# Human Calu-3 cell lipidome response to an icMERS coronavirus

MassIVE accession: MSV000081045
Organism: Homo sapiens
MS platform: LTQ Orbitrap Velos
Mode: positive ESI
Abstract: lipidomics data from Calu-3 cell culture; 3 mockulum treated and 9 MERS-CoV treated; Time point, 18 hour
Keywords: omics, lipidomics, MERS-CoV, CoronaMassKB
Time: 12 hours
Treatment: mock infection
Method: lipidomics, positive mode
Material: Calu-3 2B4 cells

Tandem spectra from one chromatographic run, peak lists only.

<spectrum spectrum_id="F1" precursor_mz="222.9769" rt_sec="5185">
<mz_array>205.1433 181.8320 207.0793 177.1115 195.2214 163.1164 187.0799 165.0494 137.0537 109.0540 180.1452 113.1042 191.0940 98.9978 206.0608 166.9126 185.8868 151.1233</mz_array>
<intensity_array>999 246 229 167 144 141 107 90 82 77 71 69 59 57 50 49 49 46</intensity_array>
</spectrum>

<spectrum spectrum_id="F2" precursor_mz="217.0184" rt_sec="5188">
<mz_array>173.1202 199.1613 157.1701 155.0884 158.0100 129.1687 175.1471 159.1649 59.0722 111.0053 130.0681 96.0043 83.1157 181.0357 147.1932 134.0894 190.1342 180.1153</mz_array>
<intensity_array>999 972 674 541 297 199 160 118 114 79 72 49 47 40 39 34 33 25</intensity_array>
</spectrum>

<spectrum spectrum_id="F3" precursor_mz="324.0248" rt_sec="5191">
<mz_array>264.0360 264.9980 306.2293 305.3500 307.3251 239.0590 266.0755 279.2541 236.1205 162.9149 292.1584 280.2532 204.1679 278.2925 316.0260 210.1030 195.1548 259.1265</mz_array>
<intensity_array>999 781 688 234 202 188 185 101 89 61 61 60 51 50 45 43 43 40</intensity_array>
</spectrum>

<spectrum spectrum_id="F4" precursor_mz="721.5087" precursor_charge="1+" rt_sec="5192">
<mz_array>703.8427 704.7127 661.5930 184.0810 636.3231 539.5587 639.4745 663.6289 597.6658 662.7528 465.6821 647.6017 686.6370 327.1638 580.5754 685.7035 637.4622 535.4260</mz_array>
<intensity_array>999 858 730 703 301 291 274 263 243 234 232 207 196 195 188 170 166 164</intensity_array>
</spectrum>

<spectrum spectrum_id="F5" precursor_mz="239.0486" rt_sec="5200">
<mz_array>138.0007 179.0274 197.0413 180.9955 116.9682 162.0008 196.0400 182.1543 117.9714 156.0111 138.9847 180.0113 222.1852 195.0369 196.1697 139.9689 134.9785 139.1121</mz_array>
<intensity_array>999 803 760 703 583 503 410 238 230 115 111 110 85 77 63 44 43 42</intensity_array>
</spectrum>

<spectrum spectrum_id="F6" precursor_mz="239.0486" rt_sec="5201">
<mz_array>178.9209 196.9801 221.1095 196.0653 195.0554 177.1385 182.2104 193.2429 124.1496 222.2030 181.1526 139.0408 138.0735 133.0220 211.2211 167.0861 137.0769 179.8712</mz_array>
<intensity_array>999 491 413 140 51 50 50 49 39 37 36 34 33 30 27 24 22 21</intensity_array>
</spectrum>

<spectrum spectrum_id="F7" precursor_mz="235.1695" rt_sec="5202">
<mz_array>192.9620 217.1562 179.0812 218.1371 207.2019 163.1813 177.1309 111.1508 175.1381 153.0952 123.1053 204.0538 219.0568 188.9621 147.1409</mz_array>
<intensity_array>999 373 115 106 72 51 45 44 33 31 30 28 25 22 21</intensity_array>
</spectrum>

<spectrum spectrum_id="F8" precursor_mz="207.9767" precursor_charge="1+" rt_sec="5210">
<mz_array>166.1405 163.0876 191.1567 116.1436 167.0702 180.2032 148.1233 190.2054 138.0568 164.0048 147.1101 137.1257 150.1226</mz_array>
<intensity_array>999 551 348 340 331 266 231 212 168 120 70 53 43</intensity_array>
</spectrum>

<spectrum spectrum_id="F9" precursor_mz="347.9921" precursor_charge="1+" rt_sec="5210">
<mz_array>191.0282 234.1093 315.3558 338.0373 306.2410 109.9945 270.7739</mz_array>
<intensity_array>999 991 901 800 780 768 751</intensity_array>
</spectrum>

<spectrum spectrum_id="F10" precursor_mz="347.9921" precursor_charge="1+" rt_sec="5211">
<mz_array>330.2416 331.2414 288.2062 290.1032 305.1069 245.1831 307.0360 289.2592 304.2950 312.3178 266.0295 278.3477 123.0222 319.0630 151.1718 313.1742 306.2708 139.1102</mz_array>
<intensity_array>999 608 434 430 283 270 227 220 219 191 173 169 163 146 128 120 117 111</intensity_array>
</spectrum>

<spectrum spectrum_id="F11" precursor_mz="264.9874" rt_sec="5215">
<mz_array>222.9774 264.9879 223.9787 224.9795 247.2426 221.9935 97.1013 109.1014</mz_array>
<intensity_array>999 834 780 250 87 50 35 26</intensity_array>
</spectrum>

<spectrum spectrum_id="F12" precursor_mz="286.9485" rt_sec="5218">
<mz_array>104.9923 177.0679 269.1880 204.9653 236.9701 205.0456 132.9672 156.0020</mz_array>
<intensity_array>999 415 36 30 29 28 27 24</intensity_array>
</spectrum>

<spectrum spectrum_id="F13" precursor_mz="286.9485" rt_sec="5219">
<mz_array>105.0243 269.2354 177.1430 227.0160 270.3131 228.9804 251.2212 244.2195 243.0492 245.0080 215.2042 201.2578 259.2312 253.0589 180.9332 105.9988 205.0877 231.2051</mz_array>
<intensity_array>999 372 225 184 146 130 106 105 96 94 93 92 61 56 54 49 41 39</intensity_array>
</spectrum>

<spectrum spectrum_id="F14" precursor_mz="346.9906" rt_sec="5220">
<mz_array>329.3658 287.0458 301.2017 186.9540 263.2396 201.1659 285.1991 139.0522 215.1821 289.0493 152.9821 135.1382 149.1684 123.0913 177.0922 192.9800 189.2104 255.2704</mz_array>
<intensity_array>999 316 306 236 186 164 162 120 115 115 100 96 93 92 91 87 73 71</intensity_array>
</spectrum>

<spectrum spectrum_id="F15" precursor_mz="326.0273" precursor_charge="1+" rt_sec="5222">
<mz_array>266.0058 266.9665 308.2532 309.2673 307.2393 182.1134 241.1272 265.2808 284.2164 267.9779 183.1031 238.0961 298.2577 251.0410 303.2916 282.1790 212.1634 154.1216</mz_array>
<intensity_array>999 557 548 129 79 63 60 60 57 52 48 48 43 37 32 31 31 28</intensity_array>
</spectrum>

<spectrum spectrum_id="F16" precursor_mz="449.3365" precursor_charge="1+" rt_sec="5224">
<mz_array>431.3832 291.0983 432.3380 290.1539 389.3625 391.3368 141.1244 142.0384 99.0471 288.8672 85.0432 143.1245 319.3028 363.1659 405.3534 403.3835 413.3906 367.2330</mz_array>
<intensity_array>999 380 270 249 231 210 197 186 153 131 130 116 100 100 95 91 86 81</intensity_array>
</spectrum>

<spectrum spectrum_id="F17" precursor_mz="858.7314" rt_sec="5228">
<mz_array>184.0285 840.7750 799.7514 594.6066 841.7020 602.5554 717.8109 185.0802 773.6443 823.5017 784.5734 800.5928 575.6892 474.5421 815.9686 324.2656 313.9965 675.7407</mz_array>
<intensity_array>999 100 62 58 57 57 53 48 44 38 32 28 28 23 23 23 22 22</intensity_array>
</spectrum>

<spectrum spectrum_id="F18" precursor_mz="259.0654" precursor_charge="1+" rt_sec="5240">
<mz_array>217.1599 241.2597 185.2313 242.1429 199.0518 156.9722 197.1020 176.9503 203.1012 175.1685 213.0775 191.1260 181.1391 119.1138 135.0793 182.9937 92.9973 113.9946</mz_array>
<intensity_array>999 955 738 628 372 347 322 312 287 250 191 174 171 152 151 148 148 141</intensity_array>
</spectrum>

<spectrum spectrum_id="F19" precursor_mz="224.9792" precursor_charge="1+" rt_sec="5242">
<mz_array>207.1574 179.2025 208.1584 183.0434 183.9855 165.0999 137.1519 124.1669 151.1538 197.1485 189.2139 168.1846 167.0011 166.1820 111.0151 123.0640 85.0898 181.2086</mz_array>
<intensity_array>999 363 232 227 206 169 144 110 103 102 95 89 81 75 72 66 51 48</intensity_array>
</spectrum>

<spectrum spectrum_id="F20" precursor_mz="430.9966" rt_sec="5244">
<mz_array>98.9841 311.2946 208.9536 104.9921 312.2993 210.9496 404.1290 329.1561 306.3456 200.1400</mz_array>
<intensity_array>999 245 152 138 77 66 26 24 23 20</intensity_array>
</spectrum>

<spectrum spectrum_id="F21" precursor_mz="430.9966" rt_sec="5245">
<mz_array>320.9130 318.9619 311.3019 413.4269 349.0738 371.1401 312.3688 343.0524 373.0746 321.9706 208.8433 414.3582 237.1427 210.9231 395.4377 389.1268 386.2422 422.6597</mz_array>
<intensity_array>999 537 447 364 231 165 130 130 122 120 84 81 79 78 76 71 60 59</intensity_array>
</spectrum>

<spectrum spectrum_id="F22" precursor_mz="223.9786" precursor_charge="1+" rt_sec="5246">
<mz_array>164.0829 206.1111 207.2061 124.1173 116.1232 181.2148 178.1225 140.0837 208.2216 162.1376 134.1796 108.1207 182.2166 183.0173 180.2292 129.0943 112.0150 196.2368</mz_array>
<intensity_array>999 852 318 241 226 168 163 137 124 118 111 102 86 84 69 67 65 64</intensity_array>
</spectrum>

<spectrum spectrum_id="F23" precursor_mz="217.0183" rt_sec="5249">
<mz_array>199.1749 157.1036 173.0921 155.0043 158.0160 114.9812 121.0853 189.1377 111.0351 128.9988 182.0997 160.1460 133.1438 59.0444 170.1598 172.1577 107.1307 183.1397</mz_array>
<intensity_array>999 798 627 569 217 107 83 82 76 61 52 47 46 45 42 39 37 37</intensity_array>
</spectrum>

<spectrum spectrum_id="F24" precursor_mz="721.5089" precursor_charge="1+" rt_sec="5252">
<mz_array>703.8118 184.1339 661.4362 663.6686 704.7296 702.9349 639.3047 549.3155 685.6133 185.1348 686.6503 619.1763 662.3520 604.4590 595.4648 362.1685 640.0872 607.5138</mz_array>
<intensity_array>999 628 501 443 409 376 241 197 190 183 158 152 143 137 133 125 125 123</intensity_array>
</spectrum>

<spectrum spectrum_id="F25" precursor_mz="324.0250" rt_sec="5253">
<mz_array>264.0861 265.0581 306.2243 307.2148 305.3517 266.0608 289.2044 281.2398 282.1935 180.2234 178.9875 217.8895 288.2414 243.1054 249.2635 227.0711 292.3068 125.0553</mz_array>
<intensity_array>999 832 623 416 204 200 163 163 131 121 98 93 92 91 82 68 63 61</intensity_array>
</spectrum>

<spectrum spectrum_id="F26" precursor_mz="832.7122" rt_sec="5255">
<mz_array>184.1140 815.7171 773.6481 814.6567 774.5147 355.1700 356.1256 772.6714 633.7421 745.5952 561.7757 503.3445 754.3530 787.9127 761.7476 185.2093 448.7115 818.8252</mz_array>
<intensity_array>999 204 176 125 89 87 56 50 43 42 37 36 36 36 35 34 33 31</intensity_array>
</spectrum>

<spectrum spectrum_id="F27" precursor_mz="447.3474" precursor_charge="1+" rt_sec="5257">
<mz_array>289.1474 141.0199 307.1692 85.0575 99.0347 288.2575 148.9335 429.3936 83.0145 167.0753 387.2804 431.2344</mz_array>
<intensity_array>999 864 389 271 174 80 69 65 28 27 26 24</intensity_array>
</spectrum>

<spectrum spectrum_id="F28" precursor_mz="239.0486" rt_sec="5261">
<mz_array>138.0007 197.0414 179.0275 116.9682 180.9955 162.0008 196.0399 117.9715 182.1544 156.0113 222.1855 180.0115 138.9850 195.0368 196.1705 120.9741 221.2035 139.9691</mz_array>
<intensity_array>999 760 756 591 576 435 343 242 200 98 95 88 79 66 64 47 44 37</intensity_array>
</spectrum>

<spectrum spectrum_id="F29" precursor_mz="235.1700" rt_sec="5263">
<mz_array>192.9678 217.1707 179.1673 218.1672 175.1270 189.1044 207.0652 194.1129 95.0619 175.9911 123.0862 133.0137 220.1403 149.1129 151.1934 196.8984</mz_array>
<intensity_array>999 504 125 120 56 53 50 43 43 41 32 28 24 23 22 20</intensity_array>
</spectrum>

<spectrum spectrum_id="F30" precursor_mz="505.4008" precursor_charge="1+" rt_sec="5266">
<mz_array>487.3692 445.4500 488.3615 496.7720 447.3091 420.1614 497.5797 463.2502 311.1198 419.3634 423.0520 429.2582 405.3622 484.4920 469.4136 461.3168 375.4097 453.4007</mz_array>
<intensity_array>999 288 250 185 175 91 81 79 69 67 65 65 62 55 55 50 48 48</intensity_array>
</spectrum>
